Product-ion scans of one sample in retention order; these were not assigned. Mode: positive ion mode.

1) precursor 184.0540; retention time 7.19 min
strong (>30%): 141.9598 159.9709 161.0364 170.0407 179.0492
medium (5-30%): 97.9672 133.9779 142.0475 142.9828 152.0335 155.0277 164.9383 174.9739 182.0506

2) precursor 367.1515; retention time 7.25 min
strong (>30%): 367.1461
medium (5-30%): 84.9602 132.0440 159.0761 188.9792 224.0852 243.1023 246.9902 287.1588 311.0997 326.1557 333.1390 339.2169 365.1443

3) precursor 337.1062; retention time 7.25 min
strong (>30%): 310.1085 337.1036
medium (5-30%): 159.0308 256.0612 269.0570 270.0759 280.0828 282.0770 284.0937 294.1647 308.1310 314.6850 323.6875 324.1226

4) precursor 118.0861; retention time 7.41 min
strong (>30%): 118.0840
medium (5-30%): 108.0211
weak (<5%): 110.0264

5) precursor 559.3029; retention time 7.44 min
strong (>30%): 243.1709 331.2235
medium (5-30%): 81.0333 111.0434 163.1502 169.0808 244.1784 332.2261 373.0978 500.2186
weak (<5%): 163.0307 251.0637 269.0751 499.2285

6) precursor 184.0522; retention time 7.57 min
strong (>30%): 97.9719 105.9348 133.0407 133.9778 141.9668 142.0472 144.0214 155.0843 159.9716 161.0361 162.0423 170.0394 179.0429 182.0551

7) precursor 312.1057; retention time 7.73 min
strong (>30%): 149.0595 257.0819 271.0930
medium (5-30%): 229.0881 234.9460 247.8807 251.0554 262.0820 263.0745 267.0641 269.0645 280.0859 298.0912 307.9099

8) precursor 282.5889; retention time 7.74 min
strong (>30%): 262.0768 271.0778 280.0834
medium (5-30%): 152.0623 157.0692 159.0390 168.0470 196.0589 210.0691 216.9372 225.0917 257.0657 258.9801 281.0880

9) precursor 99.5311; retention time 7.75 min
strong (>30%): 87.0005 88.0237 96.0043

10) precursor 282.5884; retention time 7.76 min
strong (>30%): 271.0818 280.0852
medium (5-30%): 210.0696 262.0747 272.0864
weak (<5%): 159.0424 183.0800 189.0545 225.0902

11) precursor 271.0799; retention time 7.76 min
strong (>30%): 271.0805
medium (5-30%): 136.9292 158.0222 186.0606 190.9638 191.9636 210.0705 211.0773 211.9650 251.0162 255.1042 262.0742 262.3093 265.0712

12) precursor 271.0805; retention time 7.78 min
strong (>30%): 271.0810
medium (5-30%): 150.0323 159.0426 168.0428 177.0483 182.0721 210.0676 262.0751
weak (<5%): 147.0191 155.0370 165.0681 190.0584 257.0468 263.0701

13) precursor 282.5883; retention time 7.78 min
strong (>30%): 271.0801 280.0855
medium (5-30%): 262.0754 272.0865
weak (<5%): 177.0517 189.0547 210.0663 211.0722 225.0911 263.0762

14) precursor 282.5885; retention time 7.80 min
strong (>30%): 271.0810 280.0858
medium (5-30%): 262.0742 272.0856
weak (<5%): 165.0703 168.0434 189.0548 225.0921 273.0737

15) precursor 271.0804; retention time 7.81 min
strong (>30%): 271.0807
medium (5-30%): 159.0372 177.0490 183.0769 210.0677 225.0856 262.0777
weak (<5%): 214.9140 235.0711 251.0608 259.0633 262.1948 262.2741 268.9168

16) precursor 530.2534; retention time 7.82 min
strong (>30%): 189.0536 203.0696 485.1954
medium (5-30%): 131.0493 187.0517 190.0558 229.0895 255.1008 283.1331 284.1350 363.0856 377.1070 486.1979 530.2560

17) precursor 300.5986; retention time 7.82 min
strong (>30%): 262.0767 271.0797 280.0881 289.0896
medium (5-30%): 177.0504 183.0873 186.0548 189.0549 201.0571 210.0661 259.0579 275.0210 287.0897 299.0582

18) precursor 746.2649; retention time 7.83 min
strong (>30%): 262.0757 271.0778 280.0851 383.1243 504.1707 504.6757 505.1694 507.1774 746.2673
medium (5-30%): 265.0798 281.0873 289.0938 392.1330 504.6015

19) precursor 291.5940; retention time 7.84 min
strong (>30%): 262.0786 271.0838 280.0875 289.0923
medium (5-30%): 131.0500 177.0515 210.0645 243.1027 251.0647 251.9171 263.0802 288.0693 289.1249 290.0874

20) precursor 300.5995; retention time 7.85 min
strong (>30%): 289.0906
medium (5-30%): 168.0460 262.0771 271.0771 280.0854
weak (<5%): 152.1403 168.8756 169.9995 189.0598 210.0700 266.9476 276.9422 278.9555 287.0861

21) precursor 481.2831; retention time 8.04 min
strong (>30%): 163.1463 233.0455 277.0699 319.1351 337.2721 379.2158
medium (5-30%): 131.0466 147.1158 177.0448 195.0526 220.1134 278.0732 317.1024 338.2737

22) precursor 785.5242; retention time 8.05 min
strong (>30%): 379.2156
medium (5-30%): 159.0341 163.1481 177.0441 195.0524 217.0749 235.0841 279.1119 319.1428 361.2051 380.2181 463.2682 481.2831 683.4566

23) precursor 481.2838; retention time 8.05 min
strong (>30%): 163.1490 177.0455 203.1779 337.2737 379.2162
medium (5-30%): 107.0851 135.1147 195.0519 233.0455 277.0713 279.1106 338.2782 345.2366 359.1669

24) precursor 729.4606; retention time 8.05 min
strong (>30%): 195.0542 235.0857 379.2157
medium (5-30%): 159.0327 163.1477 177.0427 217.0747 279.1128 323.1523 361.2027 380.2200 397.2256 481.2817 729.4666

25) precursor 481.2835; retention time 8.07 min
strong (>30%): 163.1463 337.2765 338.2751 379.2158
medium (5-30%): 82.0728 96.0931 148.9942 167.0049 195.0536 203.1759 242.1163 319.1377 337.2346 428.1508

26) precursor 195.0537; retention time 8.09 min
strong (>30%): 161.0359 170.0424 193.0577
medium (5-30%): 91.0579 156.0387 162.0432 163.1665 167.0279 170.9965 173.0460 175.1056 179.0443 182.0546 193.0335

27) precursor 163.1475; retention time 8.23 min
strong (>30%): 163.1460
medium (5-30%): 81.0719 82.0706 95.0843 107.0886 108.0885 161.0351
weak (<5%): 82.9441 140.0253

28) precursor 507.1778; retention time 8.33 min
strong (>30%): 265.0841 507.1847
medium (5-30%): 193.9273 196.1160 207.0578 270.0010 311.8143 323.8502 340.8894 351.3636 372.7992 414.8083 418.8805 484.0264

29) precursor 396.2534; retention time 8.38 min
strong (>30%): 121.0286 166.0491 396.2577
medium (5-30%): 122.0295 133.1007 150.0549 151.0600 163.1462 167.0500 234.1124 308.9046 323.2962 325.6599 328.1916

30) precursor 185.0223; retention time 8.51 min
strong (>30%): 170.0407
medium (5-30%): 115.9681 117.9768 124.9722 131.0169 145.0997 149.0146 152.0288 161.0385 174.9493 179.0474 179.9828 181.0401 182.0525

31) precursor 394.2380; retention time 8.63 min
strong (>30%): 121.0275 232.0976 394.2368
medium (5-30%): 138.0525 145.0670 148.0757 163.1441 166.0525 187.0702 215.0885 270.9177 312.1423 331.0471 352.9202

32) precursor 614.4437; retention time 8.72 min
strong (>30%): 614.4434
medium (5-30%): 171.1171 435.3235
weak (<5%): 161.0939 163.1501 173.1347 217.1624 295.2442 313.1083 389.0285 497.8093 537.3975 537.4191 538.4014

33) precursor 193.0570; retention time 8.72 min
strong (>30%): 170.0422
medium (5-30%): 133.0995 133.9565 153.1162 161.0373 164.1100 168.9867 172.1068 173.0433 174.9749 175.1114 176.0700 186.1076 193.0548

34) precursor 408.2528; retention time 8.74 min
strong (>30%): 246.1119 408.2542
medium (5-30%): 121.0263 164.0698 187.0815 188.1013 230.1170 247.1158 388.8823
weak (<5%): 147.0688 203.1824 228.1033 233.7944 241.9398

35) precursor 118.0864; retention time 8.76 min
strong (>30%): 118.0850
medium (5-30%): 118.0331 118.1219

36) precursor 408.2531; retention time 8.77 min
strong (>30%): 246.1124 408.2499
medium (5-30%): 121.0968 143.0848 182.0438 228.0957 230.1169 247.1192 252.0857 303.0581 327.8857 334.3628 338.3473 392.1859

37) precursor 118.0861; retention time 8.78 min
strong (>30%): 118.0861
medium (5-30%): 100.0782

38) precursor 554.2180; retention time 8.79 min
strong (>30%): 338.1014 554.2177
medium (5-30%): 187.1503 310.1075 311.1100 339.1012 363.2643 536.2161
weak (<5%): 133.0850 306.0738 308.0477 312.1057 453.3401 483.3441

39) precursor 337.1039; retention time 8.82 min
strong (>30%): 337.1063
medium (5-30%): 142.0784 147.1169 157.1042 199.0478 201.1581 213.2293 272.0597 272.1720 273.0541 273.9709 297.8958 311.8824 321.7856

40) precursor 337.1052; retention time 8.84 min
strong (>30%): 337.1038
medium (5-30%): 119.0839 173.1074 176.1505 188.1213 193.0834 221.2331 294.9009 306.0720 313.0204 315.0960 316.1125 326.9274 329.3703

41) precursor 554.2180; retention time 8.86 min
strong (>30%): 310.1075 338.1022 554.2181
medium (5-30%): 198.1355 250.1579 252.0628 270.0408 310.0641 311.0627 311.1123 323.0771 338.0613 381.2826 536.2029

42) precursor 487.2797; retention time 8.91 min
strong (>30%): 487.2855
medium (5-30%): 107.0887 116.0643 149.0034 177.0442 213.0547 332.0810 339.2858 373.8540 396.9976 440.8276 444.8781 460.8870 485.2620

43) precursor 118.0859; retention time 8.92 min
strong (>30%): 118.0860
medium (5-30%): 104.9334

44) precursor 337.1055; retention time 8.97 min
strong (>30%): 337.1080
medium (5-30%): 81.0717 174.9910 179.0437 183.0253 200.0278 279.2167 281.0852 291.2140 303.1860 305.2077 317.1859 335.1463 335.1936

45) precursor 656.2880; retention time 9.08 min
strong (>30%): 310.1063 338.1011 554.2188 654.2729 656.2824
medium (5-30%): 242.0454 292.1006 309.1043 311.1103 335.0857 338.0395 339.1024 352.1125 555.2191

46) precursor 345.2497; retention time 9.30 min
strong (>30%): 183.1143
medium (5-30%): 163.0755 164.0776 168.0888 184.1188 232.0602 299.0899 308.1016 345.2496
weak (<5%): 143.0644 147.1129 151.0863 290.0913 309.8821

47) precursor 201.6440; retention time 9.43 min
strong (>30%): 133.0346 138.9700 147.0823 162.0041 162.9127 170.1230 173.0492 177.9399 179.0017 179.1291 196.9153 197.9898 199.1429 200.1152

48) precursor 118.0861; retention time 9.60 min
strong (>30%): 118.0844
medium (5-30%): 76.9309 78.9978 94.9371

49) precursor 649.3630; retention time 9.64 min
strong (>30%): 254.1181
medium (5-30%): 105.0339 166.0525 238.9706 255.1237 338.0973 339.1082 340.1158 379.2310 383.0164 396.2563 465.2766 532.8842 649.3546

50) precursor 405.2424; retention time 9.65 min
strong (>30%): 189.0545 243.0998 255.1032 405.2433
medium (5-30%): 105.0317 190.0612 203.0650 203.1773 213.1078 257.1136 267.1008 281.1165 345.2418 367.8607

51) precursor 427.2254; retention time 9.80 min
strong (>30%): 427.2259
medium (5-30%): 187.0454 193.0409 218.0480 288.9199 302.9907 314.8518 329.8851 337.2226 355.3727 394.3238 402.9860 406.3549 424.7995

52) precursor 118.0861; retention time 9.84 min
strong (>30%): 118.0842
medium (5-30%): 94.9418 96.0316
weak (<5%): 79.8899

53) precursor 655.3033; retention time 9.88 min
strong (>30%): 427.2233
medium (5-30%): 97.0617 189.0545 224.8947 242.1004 288.8437 384.8640 427.1689 427.3779 428.2274 447.9633 450.3173 474.8022 560.3139

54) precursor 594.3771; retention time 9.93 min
strong (>30%): 594.3822
weak (<5%): 289.1880 345.2386 359.2269 362.7344 393.7479 410.7504 444.4864 450.2805 467.7928 480.8047 509.3033 524.8585 580.4010

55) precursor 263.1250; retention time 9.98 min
strong (>30%): 168.0454 177.0504 186.0531 231.1039 240.1105 249.1125 261.1263
medium (5-30%): 158.9534 159.0387 187.0531 188.0550 195.0540 222.1007 252.1223

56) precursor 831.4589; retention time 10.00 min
strong (>30%): 427.2271 428.2315
medium (5-30%): 429.2348 440.0361 563.3177
weak (<5%): 204.0784 418.2741 420.9293 568.5768 658.5560 659.2795 668.7702 823.0648 829.4903

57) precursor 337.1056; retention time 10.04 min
strong (>30%): 261.0663 335.1818 337.1061
medium (5-30%): 159.0350 164.1652 170.0449 177.0945 203.0219 221.0329 241.2133 285.0481 331.2237 335.1317 335.2175

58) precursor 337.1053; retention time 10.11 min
strong (>30%): 337.1047
medium (5-30%): 282.0749 285.8935 286.2140 288.8680 296.1977 303.3489 303.7354 319.8885 331.2185 333.2144 335.0170 335.1953 335.2260

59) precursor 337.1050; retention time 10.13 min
strong (>30%): 337.1018
medium (5-30%): 118.8740 187.0402 213.0972 234.9027 238.2229 243.0703 295.2380 299.8817 308.9093 312.8563 328.6902 331.2185 332.2219

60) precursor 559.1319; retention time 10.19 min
strong (>30%): 559.1329
weak (<5%): 137.1006 224.0655 298.0760 300.0592 301.0532 349.9803 357.0630 374.0825 375.0827 387.3749 458.1768 471.3649 485.3480

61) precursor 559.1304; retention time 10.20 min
strong (>30%): 559.1321
weak (<5%): 223.0643 224.0647 225.0403 225.0591 286.9950 289.0530 299.0497 357.0628 373.1031 374.0990 375.0934 388.7926 551.3507

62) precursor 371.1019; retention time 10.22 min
strong (>30%): 285.0097 299.0610 355.0688
medium (5-30%): 91.0565 167.0568 266.9972 268.9810 283.0295 286.0086 320.7818 354.4369 355.0023 356.0692 357.0659

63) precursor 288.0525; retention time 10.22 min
strong (>30%): 251.0375 288.0533
medium (5-30%): 90.9758 206.9911 209.0074 220.9436 225.0470 227.8641 232.0360 240.8727 240.9208 275.0796 281.0273 282.0207

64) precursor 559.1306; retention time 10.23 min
strong (>30%): 559.1307
weak (<5%): 204.0618 223.0634 225.0584 300.0713 301.0623 355.0856 356.0667 357.0658 371.1057 372.0981 373.0970 374.0991 479.8403

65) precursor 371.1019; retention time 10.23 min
strong (>30%): 285.0108 355.0658 371.1000
medium (5-30%): 109.0675 136.0300 167.0552 267.0015 268.9495 287.0075 299.0650 303.0224 306.0139 345.3184 356.0656

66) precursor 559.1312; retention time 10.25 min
strong (>30%): 559.1301
medium (5-30%): 193.2386 301.0673 357.0738 378.2993 467.0176 523.0659 556.1971
weak (<5%): 285.0045 292.9738 372.1058 374.1174 400.2160 416.2780

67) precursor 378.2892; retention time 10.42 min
strong (>30%): 378.2895
medium (5-30%): 112.0296 149.0132 223.0467 245.1581 341.2351 341.3018 359.2468 360.2505
weak (<5%): 85.0992 121.0422 167.0160 267.2732 359.3172

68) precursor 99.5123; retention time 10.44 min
strong (>30%): 88.0159 97.0091
medium (5-30%): 88.0026 89.0041

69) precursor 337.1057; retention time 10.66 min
strong (>30%): 337.1066
medium (5-30%): 93.0703 221.0827 232.8762 235.2434 270.9565 275.8074 281.1033 289.8573 290.8502 306.8817 308.8979 310.9076 313.8614

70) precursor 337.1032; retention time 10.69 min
strong (>30%): 337.1048
medium (5-30%): 83.0718 167.1426 171.1550 172.9228 173.9870 221.0479 237.2221 272.8596 291.1145 308.7479 309.8724 310.8544 319.2892

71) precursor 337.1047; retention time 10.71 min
strong (>30%): 337.1044
medium (5-30%): 115.9639 159.9667 169.9772 238.2158 246.0063 267.8978 288.8640 295.9055 296.0277 310.8455 319.3013 323.6765 335.2479

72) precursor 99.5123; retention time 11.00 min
strong (>30%): 97.0096
medium (5-30%): 74.9388 88.0068 97.0298 98.0070

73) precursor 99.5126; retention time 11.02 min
strong (>30%): 88.0043
medium (5-30%): 89.0016 97.0275 97.9892 98.0066

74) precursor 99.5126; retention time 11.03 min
strong (>30%): 97.0093
medium (5-30%): 79.0006 88.0041 88.0237

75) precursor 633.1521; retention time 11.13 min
strong (>30%): 633.1494
medium (5-30%): 250.1592 310.1082 338.1026 373.1002 587.2512
weak (<5%): 225.0452 234.1291 355.0544 356.0679 371.0961 372.1024 446.1231 588.2558

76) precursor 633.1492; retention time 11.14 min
strong (>30%): 633.1481
medium (5-30%): 587.2543
weak (<5%): 224.0638 299.0656 300.0645 301.0641 310.1063 338.1024 357.0657 371.1011 372.1039 373.0995 447.1146 588.2618

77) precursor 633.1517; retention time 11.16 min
strong (>30%): 633.1508
medium (5-30%): 373.1008
weak (<5%): 225.0557 287.0038 310.1071 338.1022 340.1201 356.0699 357.0611 371.1049 372.1026 374.1064 447.1240 587.2542

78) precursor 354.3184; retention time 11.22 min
strong (>30%): 331.3027 354.3198
medium (5-30%): 97.0988 113.0255 131.0886 133.9746 147.0856 159.1154 249.9238 266.9656 313.2898 321.8582 331.2499 332.3034

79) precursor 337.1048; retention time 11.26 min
strong (>30%): 337.1005
medium (5-30%): 163.9086 210.0208 252.8377 272.8446 293.8682 296.3165 306.8675 308.9052 310.8655 313.2018 329.8895 332.8346
weak (<5%): 276.1175

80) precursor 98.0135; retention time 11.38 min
strong (>30%): 93.9556

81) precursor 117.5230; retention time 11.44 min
strong (>30%): 112.9606

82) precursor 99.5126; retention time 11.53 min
strong (>30%): 97.0106 98.0090
medium (5-30%): 79.0001 88.0083

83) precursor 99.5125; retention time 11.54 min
strong (>30%): 97.0096
medium (5-30%): 88.0046 89.0026 96.9860

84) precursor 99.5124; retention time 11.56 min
strong (>30%): 74.9383 88.0061 97.0100

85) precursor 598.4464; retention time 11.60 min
strong (>30%): 598.4475
medium (5-30%): 83.0493 123.0782 132.9890 184.0721 197.1313 306.2411 322.2505 337.1056 401.3142 516.7753 521.4240 539.4042 540.4191

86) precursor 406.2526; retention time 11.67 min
strong (>30%): 145.0519 385.7397 394.7443
medium (5-30%): 85.0280 87.0510 127.0429 258.0625 384.7509 386.2447 387.2284 394.6983 395.2428 395.7445 396.2484

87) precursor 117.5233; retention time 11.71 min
strong (>30%): 74.9377 93.9405 94.9443 112.9372

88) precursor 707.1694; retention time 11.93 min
strong (>30%): 707.1719
medium (5-30%): 225.0481
weak (<5%): 87.0449 152.0267 223.0611 240.0826 356.0715 357.0610 371.0817 371.0996 372.1018 373.0903 447.1338 448.1344

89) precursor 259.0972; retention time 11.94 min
strong (>30%): 174.0301 189.0573 201.0541 216.8950 229.0488 234.8978
medium (5-30%): 161.0636 171.0624 193.0500 199.0852 203.1067 229.8937 232.0769 243.0219

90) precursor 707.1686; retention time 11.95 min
strong (>30%): 707.1680
medium (5-30%): 371.0986
weak (<5%): 204.1317 225.0670 285.0187 357.0621 361.0284 373.1063 374.1001 429.0892 431.0832 448.1221 521.1344 631.6587

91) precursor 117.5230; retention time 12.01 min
strong (>30%): 116.9721 117.9559
medium (5-30%): 117.0662 117.9800

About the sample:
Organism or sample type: Citrus sinensis
MS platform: maXis 4G
Study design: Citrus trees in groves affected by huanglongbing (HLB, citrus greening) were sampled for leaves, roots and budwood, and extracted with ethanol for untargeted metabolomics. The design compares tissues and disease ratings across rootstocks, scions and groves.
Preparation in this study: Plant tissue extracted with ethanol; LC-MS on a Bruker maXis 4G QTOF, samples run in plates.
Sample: health: Sick; genotype: rootstock: Sour Orange; hlb disease rating: 3; strain: Parson Brown; material: Roots
Study: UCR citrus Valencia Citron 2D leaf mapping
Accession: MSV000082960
